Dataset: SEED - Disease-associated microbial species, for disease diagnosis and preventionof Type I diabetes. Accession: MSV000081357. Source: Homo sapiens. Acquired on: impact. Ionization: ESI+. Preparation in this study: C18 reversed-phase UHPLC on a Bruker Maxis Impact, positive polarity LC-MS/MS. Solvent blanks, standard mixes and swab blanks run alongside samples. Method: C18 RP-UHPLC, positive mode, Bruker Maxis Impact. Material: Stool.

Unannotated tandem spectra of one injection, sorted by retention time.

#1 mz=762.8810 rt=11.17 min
[760.5324,100%]  [760.8621,70%]  [760.1904,57%]  [761.1880,55%]  [438.2928,32%]
[759.5315,29%]  [554.3791,23%]  [496.3370,23%]  [759.1955,20%]  [467.3138,19%]

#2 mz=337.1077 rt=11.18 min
[337.1075,100%]  [335.1859,12%]  [267.1584,3%]  [135.0024,1%]

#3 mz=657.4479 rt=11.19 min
[657.4465,100%]  [438.2929,30%]  [317.1759,27%]  [654.5389,27%]  [467.3159,24%]
[409.2712,21%]  [380.2502,20%]  [447.2985,17%]  [655.5338,16%]  [496.3385,16%]

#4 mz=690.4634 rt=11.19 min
[667.4630,100%]  [667.7973,93%]  [668.1321,63%]  [668.4663,30%]  [668.7985,12%]
[667.1297,4%]  [648.1162,4%]  [669.1387,4%]  [666.7936,3%]  [687.5151,3%]

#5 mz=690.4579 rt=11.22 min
[667.7972,100%]  [667.4630,96%]  [668.1318,68%]  [668.4645,34%]  [668.8017,14%]
[669.1347,3%]  [667.1252,3%]  [666.7910,2%]

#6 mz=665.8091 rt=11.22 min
[663.4729,100%]  [447.2971,46%]  [621.4188,42%]  [648.1119,42%]  [505.3402,39%]
[648.4493,37%]  [563.3788,37%]  [389.2568,35%]  [438.2943,35%]  [467.3133,34%]

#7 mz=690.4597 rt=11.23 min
[667.4618,100%]  [667.7972,98%]  [668.1312,70%]  [668.4655,30%]  [668.7980,13%]
[669.1341,3%]  [667.1216,2%]

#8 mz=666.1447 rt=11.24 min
[663.4717,100%]  [447.2953,50%]  [664.4785,48%]  [621.4214,48%]  [505.3362,47%]
[389.2540,45%]  [648.4459,45%]  [496.3330,43%]  [563.3768,43%]  [525.3564,43%]

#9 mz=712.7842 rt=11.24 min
[667.7979,100%]  [667.4620,84%]  [668.1312,59%]  [711.1531,48%]  [710.8190,41%]
[668.4619,30%]  [668.8009,12%]  [709.7451,11%]  [709.9934,10%]  [709.4873,7%]

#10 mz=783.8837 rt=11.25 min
[783.8827,100%]  [764.5341,69%]  [764.2000,62%]  [764.8698,42%]  [765.2037,18%]
[667.4645,7%]  [765.5381,6%]  [667.7906,4%]  [701.5082,4%]  [668.1238,4%]

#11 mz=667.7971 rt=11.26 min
[667.7969,100%]  [667.4622,93%]  [668.1312,66%]  [667.1248,1%]  [666.7902,1%]
[667.6533,1%]

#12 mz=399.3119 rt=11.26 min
[399.3123,100%]  [396.4587,9%]  [129.9876,4%]  [397.4639,3%]  [261.1086,2%]
[397.3038,2%]  [85.9998,1%]

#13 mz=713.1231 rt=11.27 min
[667.4623,100%]  [667.7982,96%]  [668.1324,59%]  [711.1521,51%]  [710.8173,46%]
[711.4863,38%]  [668.4672,23%]  [668.7978,11%]  [709.7444,9%]  [709.9996,7%]

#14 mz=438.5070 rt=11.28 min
[438.5083,100%]  [436.3950,63%]  [436.2708,3%]  [436.3079,3%]

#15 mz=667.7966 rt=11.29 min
[667.7960,100%]  [667.4615,93%]  [668.1306,67%]  [667.1244,1%]  [666.7892,1%]
[667.6558,1%]

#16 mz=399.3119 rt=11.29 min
[399.3117,100%]  [129.9879,6%]  [396.4545,4%]  [261.1070,3%]  [397.4621,2%]
[397.2983,2%]

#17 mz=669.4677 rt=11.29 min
[667.7960,100%]  [667.4615,88%]

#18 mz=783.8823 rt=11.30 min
[783.8831,100%]  [764.2003,30%]  [764.5347,27%]  [764.8705,21%]  [765.2032,9%]
[667.7931,5%]  [765.5365,3%]  [667.4633,3%]  [701.5157,3%]  [668.1276,3%]

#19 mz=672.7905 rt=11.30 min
[669.1342,100%]  [669.4678,52%]  [672.7910,36%]  [668.8006,34%]  [668.4666,16%]
[669.8059,14%]  [668.1346,13%]  [648.1135,7%]  [667.7924,6%]  [648.4511,5%]

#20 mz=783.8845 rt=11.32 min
[783.8833,100%]  [764.5349,21%]  [764.2000,21%]  [764.8660,12%]  [765.2019,7%]
[667.7955,5%]  [667.4649,4%]  [765.5394,2%]  [668.1331,2%]  [438.2913,1%]

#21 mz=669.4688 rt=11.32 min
[667.7956,100%]  [667.4609,88%]

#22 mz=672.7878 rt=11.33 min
[669.1345,100%]  [669.4678,45%]  [668.7985,29%]  [672.7882,25%]  [668.4674,16%]
[669.8006,14%]  [668.1277,13%]  [667.7978,6%]  [648.4497,5%]  [648.1097,4%]

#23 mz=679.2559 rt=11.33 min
[365.1384,100%]  [677.1270,67%]  [677.4652,63%]  [676.7932,53%]  [337.1070,44%]
[551.3348,43%]  [495.2694,31%]  [607.3969,29%]  [663.4564,26%]  [366.1409,22%]

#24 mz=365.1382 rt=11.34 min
[365.1382,100%]  [90.9770,34%]  [158.9644,18%]  [226.9535,9%]  [243.0983,6%]
[363.1806,2%]  [249.1486,2%]

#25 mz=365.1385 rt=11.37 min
[365.1387,100%]  [158.9643,17%]  [90.9765,15%]  [226.9524,5%]  [243.1003,5%]
[363.2174,3%]

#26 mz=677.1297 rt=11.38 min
[365.1390,100%]  [677.1291,68%]  [337.1069,43%]  [607.3961,19%]  [366.1429,19%]
[551.3328,18%]  [495.2677,18%]  [663.4648,12%]  [675.5582,9%]  [338.1119,9%]

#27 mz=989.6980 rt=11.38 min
[989.6968,100%]  [447.9101,1%]  [853.5905,1%]

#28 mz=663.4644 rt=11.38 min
[438.2922,100%]  [467.3129,90%]  [409.2701,89%]  [496.3322,84%]  [447.2977,79%]
[389.2528,72%]  [663.4702,62%]  [380.2495,61%]  [525.3561,58%]  [438.7926,50%]

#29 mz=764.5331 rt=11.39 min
[764.5343,100%]  [101.0707,7%]  [226.9518,3%]  [701.5159,3%]  [763.0095,3%]
[667.4620,2%]  [668.1229,1%]  [667.7889,1%]  [761.5259,1%]  [762.7587,1%]

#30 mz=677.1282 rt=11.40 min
[365.1385,100%]  [677.1285,57%]  [337.1076,43%]  [366.1423,24%]  [675.5549,9%]
[226.9530,7%]  [338.1085,6%]  [607.3940,6%]  [663.4623,6%]  [551.3320,6%]
